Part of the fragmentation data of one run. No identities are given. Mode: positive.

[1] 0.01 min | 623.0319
269.9253 (34) 289.9330 (47)
331.9447 (78) 351.9530 (58)
393.9645 (154) 395.9628 (46)
413.9700 (122) 415.9674 (116)
455.9821 (156) 457.9793 (45)
475.9886 (166) 477.9848 (298)
478.9852 (43) 540.0045 (774)
541.0072 (84) 558.0151 (259)
623.0317 (999)

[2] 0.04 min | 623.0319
331.9450 (75) 351.9524 (46)
353.9456 (42) 393.9643 (175)
395.9599 (36) 413.9727 (91)
415.9666 (105) 455.9837 (128)
457.9765 (44) 475.9893 (145)
477.9848 (260) 478.9862 (38)
540.0035 (738) 541.0090 (79)
558.0157 (241) 559.0180 (37)
623.0317 (999)

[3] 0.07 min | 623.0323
289.9304 (40) 331.9454 (76)
351.9510 (57) 353.9460 (37)
393.9630 (121) 413.9717 (116)
415.9680 (87) 455.9817 (124)
457.9822 (38) 475.9894 (137)
477.9861 (290) 540.0045 (782)
541.0078 (85) 558.0151 (226)
623.0321 (999)

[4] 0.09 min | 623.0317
269.9263 (35) 289.9308 (37)
331.9436 (108) 351.9516 (63)
353.9472 (42) 393.9636 (183)
413.9719 (119) 415.9659 (99)
455.9826 (146) 457.9796 (58)
475.9897 (141) 477.9860 (281)
478.9837 (49) 540.0045 (743)
541.0056 (69) 558.0158 (237)
623.0323 (999)

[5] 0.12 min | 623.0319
289.9316 (57) 331.9440 (86)
351.9502 (47) 393.9638 (165)
413.9693 (90) 415.9667 (86)
455.9822 (134) 457.9769 (47)
475.9904 (171) 477.9857 (290)
478.9854 (39) 540.0043 (687)
541.0067 (72) 558.0151 (232)
623.0319 (999)

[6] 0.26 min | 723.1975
381.0719 (999) 382.0750 (145)
383.0722 (101)

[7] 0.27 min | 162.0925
60.0514 (24) 85.0015 (379)
86.0053 (30) 102.0663 (681)
103.0139 (603) 103.0704 (38)
104.0174 (26) 160.0759 (21)
162.0928 (999)

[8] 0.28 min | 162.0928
84.0545 (25) 85.0015 (428)
102.0666 (749) 103.0141 (601)
103.0690 (39) 104.0182 (24)
116.0479 (28) 160.0778 (28)
162.0929 (999)

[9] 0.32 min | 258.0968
86.0696 (198) 98.9587 (118)
104.0820 (529) 105.0859 (30)
124.0162 (999) 124.9768 (772)
125.0191 (75) 166.0434 (96)
184.0552 (489) 258.0960 (40)

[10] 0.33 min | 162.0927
84.0172 (128) 84.0544 (130)
85.0015 (554) 86.0048 (45)
95.0238 (72) 101.0342 (33)
102.0302 (47) 102.0663 (850)
103.0138 (630) 103.0706 (39)
116.0467 (160) 142.0652 (27)
160.0763 (114) 162.0925 (999)

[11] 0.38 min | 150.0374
60.9797 (44) 82.0136 (48)
84.0185 (31) 92.9840 (64)
102.0294 (48) 110.0107 (222)
128.0218 (34) 133.0090 (30)
134.0247 (51) 135.0078 (999)

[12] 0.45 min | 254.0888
91.0274 (61) 95.0232 (90)
103.0292 (55) 107.0247 (77)
119.0257 (255) 120.0314 (38)
120.0573 (203) 121.0415 (150)
123.0209 (357) 131.0268 (40)
133.0302 (91) 135.0458 (418)
136.0507 (70) 146.0391 (143)
147.0233 (96) 148.0546 (999)
149.0582 (86) 151.0549 (54)
165.0348 (53) 195.0956 (67)
208.0803 (449) 209.0837 (51)

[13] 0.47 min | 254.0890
91.0278 (57) 95.0230 (79)
103.0287 (89) 107.0247 (82)
119.0255 (256) 120.0572 (317)
121.0415 (170) 123.0207 (381)
124.0225 (37) 131.0268 (46)
133.0298 (88) 135.0459 (395)
136.0499 (95) 146.0387 (146)
147.0233 (109) 148.0547 (999)
149.0578 (119) 151.0557 (70)
165.0352 (80) 195.0960 (46)
208.0801 (508) 209.0836 (57)

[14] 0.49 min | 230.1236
85.0014 (999) 86.0044 (47)
144.0802 (102) 171.0461 (118)
230.1230 (54)

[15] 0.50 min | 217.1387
70.0366 (107) 71.0392 (37)
72.0522 (999) 73.0567 (40)
84.0543 (109) 85.0008 (235)
86.0679 (101) 98.0346 (64)
99.0179 (63) 110.0468 (33)
116.0458 (427) 117.0510 (34)
118.0639 (37) 145.0504 (35)
156.0515 (52) 156.0805 (32)
158.0644 (46)

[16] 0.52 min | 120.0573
77.0106 (459) 91.0281 (453)
92.0305 (49) 93.0419 (37)
95.0231 (210) 102.0206 (86)
103.0290 (999) 104.0328 (94)
105.0202 (298) 118.0411 (79)
120.0571 (152)

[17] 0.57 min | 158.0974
69.0396 (55) 70.0354 (236)
83.0449 (61) 98.0716 (999)
99.0740 (82) 102.0291 (161)
112.0161 (98) 116.0484 (80)
127.0088 (60) 144.9370 (63)
158.0972 (633)

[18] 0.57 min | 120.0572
77.0106 (626) 78.0143 (42)
91.0281 (410) 92.0314 (39)
93.0424 (35) 95.0229 (205)
102.0210 (117) 103.0293 (999)
104.0330 (97) 105.0194 (370)
106.0243 (45) 118.0403 (50)
120.0572 (153)

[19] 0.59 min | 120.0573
65.0092 (54) 77.0106 (699)
78.0163 (72) 91.0279 (470)
92.0307 (37) 93.0307 (44)
93.0428 (43) 95.0237 (300)
102.0200 (68) 103.0288 (999)
104.0318 (126) 105.0197 (492)
106.0190 (38) 118.0404 (167)
120.0571 (225)

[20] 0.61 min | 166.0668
77.0105 (67) 79.0267 (43)
91.0280 (87) 93.0434 (73)
95.0234 (34) 103.0291 (813)
104.0325 (74) 105.0199 (57)
120.0573 (999) 121.0604 (103)

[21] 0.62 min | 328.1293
85.0011 (49) 87.0042 (57)
91.0275 (101) 97.0024 (104)
103.0293 (79) 105.0450 (82)
107.0236 (46) 112.0144 (118)
120.0572 (638) 121.0603 (52)
127.0163 (109) 130.0425 (125)
131.0266 (79) 132.0583 (717)
133.0611 (67) 134.0739 (58)
143.0361 (167) 144.0583 (151)
156.0596 (72) 161.0484 (207)
162.0714 (176) 166.0663 (231)
174.0733 (70) 178.0672 (158)
186.0737 (48) 198.0742 (106)
202.0677 (67) 228.0862 (61)
244.0822 (117) 246.0984 (319)
264.1101 (999) 265.1137 (161)
292.1061 (656) 293.1095 (108)
310.1166 (332) 311.1202 (62)

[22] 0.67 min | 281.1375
72.0520 (114) 91.0278 (127)
116.0469 (78) 119.0252 (178)
120.0580 (40) 123.0207 (48)
136.0536 (999) 137.0577 (83)
165.0350 (109) 182.0627 (46)

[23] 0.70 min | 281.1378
72.0525 (45) 91.0278 (137)
116.0467 (53) 119.0256 (187)
136.0538 (999) 137.0577 (85)
165.0353 (50)

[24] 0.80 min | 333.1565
72.0516 (44) 84.0171 (49)
84.0542 (42) 86.0692 (246)
98.0709 (82) 99.0193 (31)
102.0291 (87) 110.0476 (43)
116.0456 (62) 128.0480 (63)
130.0274 (48) 130.0735 (110)
144.0779 (63) 155.0596 (40)
158.0704 (43) 158.0975 (999)
159.1013 (99) 185.1486 (85)
186.0945 (107) 198.0589 (34)
200.1107 (86) 201.0691 (136)
215.1234 (92) 228.1077 (51)
272.1014 (37) 331.1502 (137)

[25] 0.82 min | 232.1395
84.0532 (31) 85.0013 (999)
86.0051 (50) 86.0695 (177)
144.0813 (131) 173.0616 (50)
175.1004 (47) 232.1391 (50)

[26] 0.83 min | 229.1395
69.0413 (81) 70.0364 (363)
72.0524 (35) 84.0540 (67)
85.0014 (999) 86.0694 (559)
98.0714 (49) 116.0465 (523)
144.0804 (142) 173.0616 (35)
175.1009 (90)

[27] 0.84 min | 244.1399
84.0539 (89) 85.0012 (999)
86.0058 (33) 110.0456 (77)
124.0165 (80) 129.0571 (34)
132.0588 (44) 142.0640 (32)
144.0806 (82) 150.0706 (89)
165.0821 (42) 185.0629 (115)
244.1399 (115)

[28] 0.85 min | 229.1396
69.0403 (114) 70.0364 (898)
84.0537 (85) 85.0017 (549)
86.0695 (841) 87.0728 (40)
98.0331 (40) 98.0706 (40)
99.0181 (36) 110.0475 (46)
116.0464 (999) 117.0315 (35)
117.0513 (47) 130.0766 (47)
144.0809 (139) 158.0736 (59)
175.1014 (114) 229.1399 (41)

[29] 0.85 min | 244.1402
84.0534 (70) 85.0014 (999)
86.0047 (48) 117.0327 (31)
124.0165 (66) 129.0559 (34)
137.0852 (34) 144.0805 (113)
150.0707 (101) 165.0832 (32)
185.0629 (113) 244.1402 (93)

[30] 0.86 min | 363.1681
84.0533 (42) 85.0011 (113)
99.0188 (65) 116.0469 (43)
117.0308 (999) 118.0356 (42)
130.0637 (80) 144.0594 (52)
146.0386 (75) 158.0970 (47)
188.0530 (160) 246.1189 (244)
247.1207 (36) 347.1147 (42)

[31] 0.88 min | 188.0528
91.0278 (191) 115.0302 (328)
116.0361 (71) 117.0346 (162)
118.0414 (999) 119.0444 (93)
142.0436 (213) 143.0515 (667)
144.0583 (282) 145.0620 (38)
146.0389 (350) 147.0420 (43)
155.0397 (58) 170.0412 (104)

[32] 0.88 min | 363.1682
72.0519 (32) 84.0539 (47)
85.0015 (132) 86.0703 (35)
99.0183 (85) 116.0471 (43)
117.0310 (999) 118.0364 (67)
120.0571 (38) 130.0426 (42)
130.0634 (87) 132.0592 (34)
144.0596 (83) 146.0385 (247)
159.0709 (39) 170.0411 (40)
188.0527 (585) 189.0562 (66)
205.0802 (69) 231.1543 (33)
246.1191 (264) 347.1141 (45)

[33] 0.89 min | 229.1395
69.0425 (63) 70.0363 (318)
72.0524 (498) 85.0007 (81)
86.0693 (999) 87.0725 (45)
116.0467 (937) 117.0499 (49)
132.0804 (60) 142.0668 (35)
175.1003 (60)

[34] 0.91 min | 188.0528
91.0279 (193) 115.0303 (345)
116.0353 (65) 117.0347 (162)
118.0413 (999) 119.0449 (98)
142.0435 (226) 143.0513 (690)
144.0582 (273) 145.0625 (36)
146.0387 (334) 147.0426 (47)
155.0404 (56) 170.0408 (114)

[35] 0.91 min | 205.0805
91.0279 (71) 115.0303 (187)
117.0349 (138) 118.0415 (999)
119.0448 (80) 130.0424 (154)
132.0584 (266) 142.0436 (202)
143.0513 (430) 144.0590 (410)
145.0627 (47) 146.0389 (972)
147.0424 (85) 155.0397 (45)
159.0717 (149) 170.0408 (182)
188.0526 (136)

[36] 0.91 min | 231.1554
69.0407 (66) 70.0361 (290)
72.0521 (362) 85.0009 (115)
86.0694 (999) 87.0715 (52)
116.0464 (703) 117.0496 (84)
132.0785 (40)

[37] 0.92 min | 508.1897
144.0589 (30) 146.0386 (155)
159.0719 (38) 188.0527 (999)
189.0560 (123) 205.0806 (155)

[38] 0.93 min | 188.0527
91.0276 (179) 115.0303 (333)
116.0350 (71) 117.0352 (149)
118.0414 (999) 119.0445 (97)
142.0435 (235) 143.0512 (677)
144.0587 (271) 146.0387 (340)
147.0422 (32) 155.0401 (65)
170.0407 (120)

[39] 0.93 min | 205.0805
91.0277 (69) 115.0300 (180)
117.0356 (106) 118.0414 (999)
119.0447 (77) 130.0424 (149)
132.0584 (264) 142.0437 (211)
143.0515 (425) 144.0590 (398)
145.0624 (37) 146.0389 (913)
147.0420 (81) 155.0403 (38)
159.0716 (154) 170.0410 (185)
188.0523 (130)

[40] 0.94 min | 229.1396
70.0365 (291) 72.0519 (49)
85.0021 (36) 86.0697 (539)
116.0468 (999) 117.0486 (46)
124.0161 (33) 127.0101 (39)
182.0634 (85)

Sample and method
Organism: Tricholoma murrillianum
Mass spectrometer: impact HD
Study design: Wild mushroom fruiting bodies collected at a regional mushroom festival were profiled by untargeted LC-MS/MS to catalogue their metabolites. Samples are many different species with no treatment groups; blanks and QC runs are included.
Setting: wild collected, mushroom festival, rural
Extract: methanol
Material: mushroom fruiting body tissue
Dataset: Mount Pisgah Mushrooms 2019 Samples
